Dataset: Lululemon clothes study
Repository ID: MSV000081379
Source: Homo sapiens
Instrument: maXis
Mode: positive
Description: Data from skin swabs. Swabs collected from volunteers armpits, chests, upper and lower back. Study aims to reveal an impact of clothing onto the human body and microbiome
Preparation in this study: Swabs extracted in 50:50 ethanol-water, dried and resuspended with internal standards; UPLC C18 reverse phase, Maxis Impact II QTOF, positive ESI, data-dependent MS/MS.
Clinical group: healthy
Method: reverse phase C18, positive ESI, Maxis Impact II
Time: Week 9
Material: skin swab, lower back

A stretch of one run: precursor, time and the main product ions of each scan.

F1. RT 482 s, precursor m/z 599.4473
MZ,height
599.450,100
549.139,5
518.362,5
298.082,4
503.369,4
221.159,4
146.128,4
184.077,4
432.251,4
590.485,4
271.207,4
597.415,4
284.272,3
350.338,3
554.780,3
580.751,3
596.372,3
596.499,3
517.406,3
596.422,3
243.123,3
261.048,3

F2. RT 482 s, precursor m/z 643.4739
MZ,height
643.474,100
641.501,26
640.501,21
177.108,16
211.238,15
323.147,14
321.053,13
413.237,11
185.113,11
221.135,11
292.109,10
346.940,10
371.239,10
461.339,10
139.025,10
441.378,10
403.202,9
641.365,9
638.633,9
211.111,8
640.575,8
365.137,7

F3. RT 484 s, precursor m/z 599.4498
MZ,height
599.448,100
596.463,50
192.114,24
579.426,24
327.234,22
89.064,21
337.102,19
125.131,17
257.125,17
392.335,17
582.409,16
283.142,16
316.211,15
597.391,15
436.371,14
580.505,13
597.781,13
563.389,13
493.556,12
515.392,12
594.110,12
597.435,12

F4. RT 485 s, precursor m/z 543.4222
MZ,height
543.422,100
176.999,25
195.109,25
337.098,25
169.085,24
506.720,23
496.338,22
524.427,20
284.809,19
443.279,19
540.390,19
107.045,18
487.684,18
308.086,17
469.349,16
336.144,15
525.435,15
295.984,14
473.400,14
540.594,14
257.051,14
487.341,14

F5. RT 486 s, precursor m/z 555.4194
MZ,height
555.425,100
552.445,70
87.048,55
169.199,49
279.221,45
127.148,39
314.308,37
211.157,31
303.160,31
553.380,30
216.926,28
472.370,28
528.324,25
403.761,24
537.454,24
553.444,24
268.259,23
536.840,21
219.211,20
337.105,20
552.395,20
388.254,18

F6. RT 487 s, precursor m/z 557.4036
MZ,height
557.407,100
555.424,26
554.556,18
154.967,14
233.148,14
555.259,14
554.457,12
181.041,11
433.261,10
553.351,10
473.297,10
285.162,9
397.304,9
463.414,9
153.079,8
315.071,8
274.961,8
446.286,7
554.616,7
323.175,7
281.168,7
537.584,6

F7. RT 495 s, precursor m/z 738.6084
MZ,height
145.122,100
738.607,39
289.235,29
721.577,22
217.182,19
146.125,18
505.421,16
361.300,15
433.385,12
485.891,12
698.963,12
433.346,12
578.459,12
144.856,11
290.241,11
505.393,11
658.366,11
423.352,10
577.473,10
447.970,10
718.705,9
736.504,9

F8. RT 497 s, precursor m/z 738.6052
MZ,height
145.123,100
289.238,45
738.616,35
721.583,25
722.587,18
217.179,15
362.307,9
217.114,9
193.062,9
115.114,9
723.584,8
362.811,8
443.338,8
146.127,7
433.464,7
545.184,7
252.272,7
277.066,7
355.001,7
361.297,7
361.314,7
735.487,7

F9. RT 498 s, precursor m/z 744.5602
MZ,height
744.556,100
175.134,52
742.616,42
181.205,40
365.266,40
735.463,36
248.252,34
493.348,34
497.373,34
505.314,34
304.198,32
117.089,31
283.122,31
301.270,31
322.181,31
513.359,31
723.543,31
210.120,30
380.008,30
81.035,29
186.119,29
279.231,29

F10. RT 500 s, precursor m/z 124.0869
MZ,height
124.088,100
123.913,13
123.968,8
123.151,4

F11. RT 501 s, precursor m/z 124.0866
MZ,height
124.088,100
123.089,29
124.039,19

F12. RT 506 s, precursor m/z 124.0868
MZ,height
124.087,100
123.093,13
123.968,9
124.114,9
124.030,8
122.855,3

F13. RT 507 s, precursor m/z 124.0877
MZ,height
124.087,100
124.063,10
124.024,8
123.123,7
123.092,7
124.041,6
123.864,5
124.117,5
124.006,4

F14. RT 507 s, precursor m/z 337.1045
MZ,height
337.104,100
170.157,25
162.907,24
193.189,23
202.854,22
276.876,20
225.153,19
217.090,18
335.272,18
335.094,18
85.102,16
295.138,15
298.989,12
321.884,12

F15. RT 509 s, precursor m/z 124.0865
MZ,height
124.086,100
107.062,12

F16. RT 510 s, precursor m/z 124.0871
MZ,height
124.085,100
83.060,7

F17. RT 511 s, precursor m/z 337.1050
MZ,height
337.104,100
256.119,12
125.131,11
335.254,11
335.185,10
321.313,7

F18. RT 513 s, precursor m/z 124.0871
MZ,height
124.087,100
122.964,10
124.039,7
123.988,7
123.099,7
122.984,5

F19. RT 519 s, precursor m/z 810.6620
MZ,height
145.122,100
289.237,79
810.666,51
433.361,43
505.408,25
361.282,20
538.569,16
253.139,15
434.348,15
361.306,15
439.230,15
505.364,15
542.467,15
793.650,15
146.131,14
272.175,14
290.239,14
175.134,13
784.990,13
269.811,12
361.250,12
640.010,12

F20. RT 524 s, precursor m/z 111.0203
MZ,height
100.013,100

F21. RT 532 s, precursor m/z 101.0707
MZ,height
101.071,100
82.293,23

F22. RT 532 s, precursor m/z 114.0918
MZ,height
114.090,100
96.087,12

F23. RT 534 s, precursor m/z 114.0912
MZ,height
114.093,100
111.517,30
99.006,21

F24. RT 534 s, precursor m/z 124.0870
MZ,height
124.087,100
123.095,15
124.058,8
124.039,8
124.121,5

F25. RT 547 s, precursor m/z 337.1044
MZ,height
337.109,100
196.964,24
309.824,4

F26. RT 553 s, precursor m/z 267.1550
MZ,height
267.158,100
155.106,18
185.118,15
248.129,14
265.144,14
249.210,12
209.119,11
242.143,9
249.150,9
232.040,3

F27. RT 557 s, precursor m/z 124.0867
MZ,height
124.087,100
123.091,12
124.036,5
123.988,4
124.124,3

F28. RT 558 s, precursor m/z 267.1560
MZ,height
267.154,100
137.158,20
225.064,19
265.134,12
249.153,10

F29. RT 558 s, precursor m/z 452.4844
MZ,height
452.484,100
317.022,27
291.836,21
450.330,21
437.299,20
284.816,19
227.124,17
383.256,15
434.140,12
239.155,10

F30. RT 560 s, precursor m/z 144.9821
MZ,height
144.980,100
121.966,94
103.956,28
105.954,22
104.958,21
